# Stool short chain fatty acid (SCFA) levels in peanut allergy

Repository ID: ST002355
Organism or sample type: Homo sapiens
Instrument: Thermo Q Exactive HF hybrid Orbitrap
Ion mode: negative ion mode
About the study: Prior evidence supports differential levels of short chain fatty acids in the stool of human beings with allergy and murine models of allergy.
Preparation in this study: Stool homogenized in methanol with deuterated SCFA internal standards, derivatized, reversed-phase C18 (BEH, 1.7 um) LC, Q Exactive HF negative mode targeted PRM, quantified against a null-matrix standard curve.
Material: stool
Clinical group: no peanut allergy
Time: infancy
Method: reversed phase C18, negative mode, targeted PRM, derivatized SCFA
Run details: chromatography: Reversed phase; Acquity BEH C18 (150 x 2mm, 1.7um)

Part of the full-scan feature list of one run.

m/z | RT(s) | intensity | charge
272.955 | 456 | 7.0e3 | -
222.886 | 456 | 4.8e3 | -
339.912 | 456 | 7.6e3 | -
255.922 | 456 | 5.9e3 | -
156.895 | 456 | 5.5e3 | -
249.942 | 456 | 5.5e3 | -
187.888 | 456 | 4.9e3 | -
173.118 | 457 | 6.6e3 | -
288.901 | 457 | 4.8e3 | -
174.997 | 457 | 2.1e4 | -
235.991 | 457 | 1.6e4 | -
181.016 | 457 | 1.0e4 | -
212.984 | 458 | 5.9e3 | -
221.076 | 458 | 5.6e3 | -
220.913 | 458 | 5.4e3 | -
280.941 | 458 | 4.9e3 | -
363.876 | 458 | 4.8e3 | -
168.906 | 458 | 8.1e3 | -
183.913 | 458 | 5.9e3 | -
219.863 | 458 | 6.9e3 | -
207.878 | 458 | 6.9e3 | -
463.897 | 458 | 5.9e3 | -
235.861 | 458 | 1.5e4 | -
481.878 | 458 | 6.1e3 | -
400.910 | 458 | 5.7e3 | -
174.914 | 459 | 2.3e4 | -
241.892 | 459 | 1.3e4 | -
200.919 | 459 | 6.1e3 | -
489.830 | 459 | 6.1e3 | -
231.956 | 459 | 6.0e3 | -
389.892 | 459 | 5.5e3 | -
228.979 | 459 | 5.5e3 | -
391.889 | 459 | 5.4e3 | -
188.887 | 459 | 5.0e3 | -
190.881 | 459 | 5.3e3 | -
154.898 | 459 | 8.6e3 | -
190.888 | 459 | 6.3e3 | -
294.983 | 459 | 1.4e4 | -
289.093 | 459 | 7.1e3 | -
284.932 | 459 | 5.2e3 | -
152.925 | 459 | 5.1e3 | -
277.915 | 460 | 1.8e4 | -
228.964 | 460 | 6.2e3 | -
188.949 | 460 | 5.3e3 | -
215.010 | 460 | 2.1e4 | -
232.764 | 460 | 1.2e4 | -
283.947 | 460 | 6.8e3 | -
287.913 | 460 | 5.4e3 | -
172.982 | 461 | 8.8e3 | -
230.986 | 461 | 8.5e3 | -
192.971 | 461 | 5.9e3 | -
196.025 | 461 | 5.4e3 | -
294.915 | 461 | 5.1e3 | -
174.996 | 461 | 2.3e4 | -
235.990 | 461 | 1.6e4 | -
207.984 | 461 | 7.2e3 | -
243.011 | 461 | 5.7e3 | -
181.015 | 461 | 1.1e4 | -
180.812 | 461 | 7.6e3 | -
348.860 | 461 | 6.6e3 | -
284.955 | 461 | 6.5e3 | -
427.859 | 462 | 2.0e4 | -
165.019 | 462 | 5.4e3 | -
288.915 | 462 | 5.3e3 | -
297.828 | 462 | 5.1e3 | -
421.843 | 462 | 6.2e3 | -
482.813 | 462 | 5.9e3 | -
199.939 | 462 | 5.3e3 | -
356.942 | 462 | 5.2e3 | -
230.900 | 462 | 4.9e3 | -
245.161 | 462 | 6.7e3 | -
252.904 | 462 | 5.8e3 | -
165.931 | 462 | 5.3e3 | -
155.071 | 462 | 5.3e3 | -
233.911 | 462 | 5.1e3 | -
180.912 | 462 | 5.1e3 | -
362.942 | 462 | 5.1e3 | -
230.766 | 463 | 7.7e3 | -
199.898 | 463 | 1.0e4 | -
222.886 | 463 | 5.3e3 | -
423.844 | 463 | 4.9e3 | -
228.994 | 463 | 1.9e4 | -
392.781 | 463 | 4.9e3 | -
456.880 | 463 | 4.8e3 | -
418.847 | 463 | 6.8e3 | -
300.932 | 463 | 5.6e3 | -
240.903 | 463 | 4.9e3 | -
374.907 | 464 | 1.6e4 | -
235.862 | 464 | 1.5e4 | -
442.895 | 464 | 9.3e3 | -
171.019 | 464 | 6.6e3 | -
385.940 | 464 | 5.1e3 | -
174.914 | 464 | 2.3e4 | -
287.045 | 464 | 8.9e3 | -
241.039 | 464 | 7.3e3 | -
226.970 | 464 | 6.0e3 | -
411.856 | 464 | 5.2e3 | -
355.856 | 464 | 7.5e3 | -
256.937 | 464 | 5.9e3 | -
190.881 | 464 | 5.2e3 | -
189.113 | 464 | 1.1e4 | -
164.835 | 464 | 9.7e3 | -
376.904 | 464 | 5.2e3 | -
360.975 | 464 | 5.1e3 | -
223.028 | 464 | 5.1e3 | -
261.893 | 465 | 9.4e3 | -
185.968 | 465 | 6.0e3 | -
152.925 | 465 | 5.2e3 | -
205.840 | 465 | 2.2e4 | -
283.069 | 465 | 1.0e4 | -
174.997 | 466 | 2.2e4 | -
181.016 | 466 | 1.1e4 | -
196.944 | 466 | 8.2e3 | -
168.905 | 466 | 8.0e3 | -
160.892 | 466 | 6.1e3 | -
190.975 | 466 | 5.4e3 | -
235.991 | 466 | 1.6e4 | -
298.875 | 466 | 5.0e3 | -
309.857 | 466 | 9.4e3 | -
475.861 | 467 | 5.9e3 | -
318.953 | 467 | 5.4e3 | -
234.762 | 467 | 7.4e3 | -
339.912 | 467 | 8.5e3 | -
288.620 | 467 | 6.3e3 | -
323.910 | 467 | 5.4e3 | -
171.102 | 468 | 1.8e4 | -
199.899 | 468 | 1.2e4 | -
170.833 | 468 | 5.9e3 | -
420.860 | 468 | 6.1e3 | -
242.876 | 468 | 6.0e3 | -
392.847 | 468 | 5.4e3 | -
174.914 | 468 | 2.3e4 | -
284.932 | 468 | 6.2e3 | -
316.907 | 468 | 5.3e3 | -
410.813 | 469 | 6.0e3 | -
226.900 | 469 | 5.4e3 | -
288.937 | 469 | 9.3e3 | -
302.183 | 469 | 8.3e3 | -
239.123 | 469 | 5.4e3 | -
205.012 | 469 | 4.9e3 | -
180.813 | 469 | 7.5e3 | -
362.942 | 469 | 4.9e3 | -
168.920 | 470 | 5.6e3 | -
266.910 | 470 | 5.4e3 | -
253.103 | 470 | 9.7e3 | -
187.934 | 470 | 7.2e3 | -
177.952 | 470 | 6.5e3 | -
226.871 | 470 | 4.9e3 | -
171.019 | 470 | 6.1e3 | -
339.912 | 470 | 9.0e3 | -
209.834 | 470 | 8.9e3 | -
315.095 | 470 | 7.3e3 | -
209.919 | 470 | 5.6e3 | -
174.997 | 471 | 2.2e4 | -
235.991 | 471 | 1.6e4 | -
307.891 | 471 | 1.5e4 | -
235.864 | 471 | 1.0e4 | -
180.931 | 471 | 7.7e3 | -
207.984 | 471 | 6.6e3 | -
334.069 | 471 | 6.1e3 | -
182.900 | 471 | 6.1e3 | -
363.889 | 471 | 5.8e3 | -
231.956 | 471 | 5.5e3 | -
369.922 | 471 | 5.2e3 | -
296.891 | 471 | 5.0e3 | -
153.981 | 471 | 5.5e3 | -
178.994 | 471 | 5.3e3 | -
188.949 | 471 | 4.9e3 | -
237.925 | 472 | 9.6e3 | -
321.121 | 472 | 6.9e3 | -
243.011 | 472 | 5.5e3 | -
181.016 | 472 | 1.2e4 | -
276.923 | 472 | 6.5e3 | -
323.910 | 472 | 4.9e3 | -
223.095 | 472 | 1.1e4 | -
259.920 | 472 | 9.1e3 | -
165.931 | 472 | 7.7e3 | -
297.153 | 472 | 6.5e3 | -
226.901 | 472 | 5.6e3 | -
400.910 | 472 | 5.2e3 | -
210.929 | 472 | 5.0e3 | -
308.145 | 472 | 9.6e3 | -
417.926 | 472 | 7.0e3 | -
162.838 | 473 | 2.7e4 | -
280.094 | 473 | 1.5e4 | -
296.108 | 473 | 1.0e4 | -
297.828 | 473 | 5.7e3 | -
237.908 | 473 | 5.7e3 | -
273.063 | 473 | 1.7e4 | -
250.103 | 473 | 8.4e3 | -
339.911 | 473 | 6.7e3 | -
355.894 | 473 | 5.0e3 | -
174.914 | 474 | 2.1e4 | -
235.862 | 474 | 1.4e4 | -
168.906 | 474 | 7.7e3 | -
223.902 | 474 | 8.5e3 | -
202.116 | 474 | 8.1e3 | -
255.822 | 475 | 5.8e3 | -
200.998 | 475 | 1.1e4 | -
247.084 | 475 | 8.6e3 | -
293.090 | 475 | 6.8e3 | -
255.922 | 475 | 6.2e3 | -
231.956 | 475 | 5.5e3 | -
193.926 | 475 | 5.3e3 | -
308.907 | 475 | 5.2e3 | -
174.997 | 475 | 2.1e4 | -
235.991 | 475 | 1.5e4 | -
181.016 | 475 | 9.4e3 | -
243.011 | 475 | 5.7e3 | -
190.975 | 475 | 5.3e3 | -
179.071 | 475 | 5.1e3 | -
488.895 | 476 | 7.0e3 | -
226.871 | 476 | 5.3e3 | -
159.893 | 476 | 5.0e3 | -
184.025 | 476 | 1.3e4 | -
242.034 | 476 | 1.1e4 | -
489.872 | 476 | 6.2e3 | -
308.891 | 476 | 6.0e3 | -
398.148 | 476 | 2.5e4 | 1
469.282 | 476 | 7.1e3 | -
328.948 | 476 | 5.1e3 | -
385.065 | 476 | 5.1e3 | -
277.047 | 477 | 2.6e4 | 1
220.073 | 477 | 2.4e4 | -
173.996 | 477 | 2.2e4 | -
368.074 | 477 | 2.0e4 | -
235.863 | 477 | 1.4e4 | -
223.092 | 477 | 1.3e4 | -
175.993 | 477 | 8.3e3 | -
390.875 | 477 | 6.5e3 | -
168.905 | 477 | 5.1e3 | -
322.069 | 477 | 2.4e4 | -
206.007 | 477 | 8.5e3 | -
178.994 | 477 | 5.3e3 | -
252.013 | 477 | 7.4e3 | -
220.913 | 477 | 5.7e3 | -
188.907 | 477 | 5.6e3 | -
201.015 | 477 | 5.1e3 | -
266.115 | 477 | 1.8e4 | -
278.079 | 477 | 6.0e3 | -
194.966 | 477 | 5.8e3 | -
155.071 | 477 | 5.8e3 | -
181.016 | 478 | 1.0e4 | -
193.926 | 478 | 6.0e3 | -
414.891 | 478 | 5.0e3 | -
392.781 | 478 | 4.8e3 | -
204.937 | 478 | 8.3e3 | -
339.912 | 479 | 8.7e3 | -
300.920 | 479 | 5.9e3 | -
301.031 | 479 | 5.3e3 | -
152.925 | 479 | 5.7e3 | -
169.086 | 479 | 5.1e3 | -
277.877 | 479 | 1.1e4 | -
168.905 | 479 | 7.6e3 | -
356.941 | 479 | 5.7e3 | -
463.897 | 479 | 4.9e3 | -
180.929 | 479 | 1.3e4 | -
272.945 | 479 | 6.5e3 | -
249.905 | 479 | 5.4e3 | -
257.819 | 479 | 5.3e3 | -
385.834 | 479 | 5.2e3 | -
237.898 | 480 | 5.2e3 | -
339.912 | 480 | 7.3e3 | -
323.079 | 480 | 2.4e4 | -
163.039 | 480 | 5.6e3 | -
215.010 | 481 | 1.6e4 | -
162.982 | 481 | 6.2e3 | -
193.050 | 481 | 5.2e3 | -
191.107 | 481 | 9.9e3 | -
207.985 | 481 | 6.8e3 | -
194.988 | 482 | 1.5e4 | -
344.980 | 482 | 1.2e4 | -
396.892 | 482 | 1.1e4 | -
181.917 | 482 | 1.1e4 | -
235.861 | 482 | 1.7e4 | -
361.083 | 483 | 2.1e4 | -
366.036 | 484 | 2.6e4 | -
174.914 | 484 | 2.6e4 | -
395.020 | 484 | 2.4e4 | -
448.204 | 484 | 1.6e4 | -
289.100 | 484 | 2.6e4 | -
282.937 | 484 | 2.4e4 | -
329.028 | 484 | 2.4e4 | -
317.952 | 485 | 2.2e4 | -
260.062 | 486 | 2.5e4 | -
214.892 | 486 | 1.7e4 | -
204.967 | 486 | 1.3e4 | -
185.081 | 486 | 1.2e4 | -
247.924 | 486 | 2.0e4 | -
223.086 | 486 | 1.7e4 | -
194.057 | 486 | 1.3e4 | -
328.904 | 486 | 2.2e4 | -
207.919 | 486 | 2.1e4 | -
375.844 | 486 | 1.8e4 | -
277.915 | 486 | 1.3e4 | -
292.909 | 486 | 1.1e4 | -
288.937 | 486 | 1.1e4 | -
282.950 | 486 | 8.9e3 | -
210.041 | 486 | 8.4e3 | -
217.866 | 487 | 2.1e4 | -
333.939 | 487 | 1.7e4 | -
307.891 | 487 | 1.7e4 | -
252.997 | 487 | 1.6e4 | -
182.988 | 487 | 1.5e4 | -
241.883 | 487 | 1.5e4 | -
174.916 | 487 | 1.4e4 | -
350.859 | 487 | 1.2e4 | -
369.862 | 487 | 1.1e4 | -
226.927 | 487 | 1.0e4 | -
401.926 | 487 | 1.0e4 | -
336.082 | 487 | 9.0e3 | -
154.898 | 487 | 8.8e3 | -
174.002 | 487 | 8.2e3 | -
495.847 | 487 | 7.2e3 | -
265.851 | 487 | 7.0e3 | -
280.094 | 487 | 1.8e4 | -
286.970 | 487 | 1.4e4 | -
160.841 | 487 | 1.4e4 | -
162.838 | 487 | 1.2e4 | -
305.918 | 487 | 1.1e4 | -
399.921 | 487 | 9.8e3 | -
180.812 | 487 | 8.8e3 | -
309.871 | 487 | 8.2e3 | -
429.860 | 487 | 8.1e3 | -
271.902 | 487 | 7.8e3 | -
363.870 | 487 | 7.4e3 | -
348.860 | 487 | 6.5e3 | -
324.859 | 487 | 6.4e3 | -
226.918 | 487 | 2.0e4 | -
262.912 | 487 | 1.9e4 | -
205.839 | 487 | 1.5e4 | -
308.917 | 487 | 1.4e4 | -
184.950 | 487 | 5.3e3 | -
174.997 | 487 | 2.6e4 | -
215.010 | 487 | 2.5e4 | -
184.918 | 487 | 2.5e4 | -
259.910 | 487 | 2.1e4 | -
302.900 | 487 | 2.0e4 | -
168.923 | 487 | 1.9e4 | -
361.873 | 487 | 1.7e4 | -
265.890 | 487 | 1.6e4 | -
207.837 | 487 | 1.4e4 | -
488.830 | 487 | 1.3e4 | -
339.885 | 487 | 1.1e4 | -
163.941 | 487 | 1.1e4 | -
321.905 | 487 | 8.3e3 | -
327.897 | 487 | 7.8e3 | -
332.922 | 487 | 7.6e3 | -
352.920 | 487 | 7.6e3 | -
210.937 | 487 | 6.8e3 | -
376.904 | 487 | 6.3e3 | -
392.847 | 487 | 5.0e3 | -
374.907 | 488 | 1.9e4 | -
271.921 | 488 | 1.9e4 | -
266.924 | 488 | 1.8e4 | -
170.870 | 488 | 1.4e4 | -
320.904 | 488 | 1.3e4 | -
292.129 | 488 | 1.3e4 | -
367.907 | 488 | 9.5e3 | -
334.881 | 488 | 8.9e3 | -
229.937 | 488 | 7.9e3 | -
159.886 | 488 | 7.2e3 | -
489.830 | 488 | 7.1e3 | -
259.920 | 488 | 6.7e3 | -
249.920 | 488 | 6.3e3 | -
326.855 | 488 | 5.8e3 | -
163.039 | 488 | 5.2e3 | -
291.884 | 488 | 2.3e4 | -
301.919 | 488 | 2.1e4 | -
181.932 | 488 | 1.9e4 | -
228.125 | 488 | 1.4e4 | -
424.819 | 488 | 1.3e4 | -
248.919 | 488 | 1.1e4 | -
350.924 | 488 | 8.6e3 | -
295.906 | 488 | 7.3e3 | -
316.888 | 488 | 6.7e3 | -
243.011 | 488 | 6.3e3 | -
265.109 | 488 | 2.3e4 | -
240.929 | 488 | 2.7e4 | -
290.038 | 488 | 1.9e4 | -
488.895 | 488 | 1.0e4 | -
219.931 | 489 | 1.0e4 | -
344.980 | 489 | 1.5e4 | -
232.987 | 489 | 1.2e4 | -
403.879 | 489 | 1.4e4 | -
264.078 | 490 | 2.1e4 | -
329.028 | 490 | 2.1e4 | -
329.155 | 490 | 2.0e4 | -
379.922 | 490 | 1.7e4 | -
371.107 | 490 | 1.4e4 | -
342.948 | 490 | 1.3e4 | -
355.066 | 491 | 2.7e4 | -
355.171 | 491 | 2.3e4 | -
420.908 | 491 | 2.0e4 | -
333.939 | 491 | 2.8e4 | -
186.929 | 491 | 2.7e4 | -
289.100 | 491 | 2.7e4 | -
427.989 | 492 | 2.3e4 | -
172.957 | 492 | 1.8e4 | -
256.921 | 492 | 1.8e4 | -
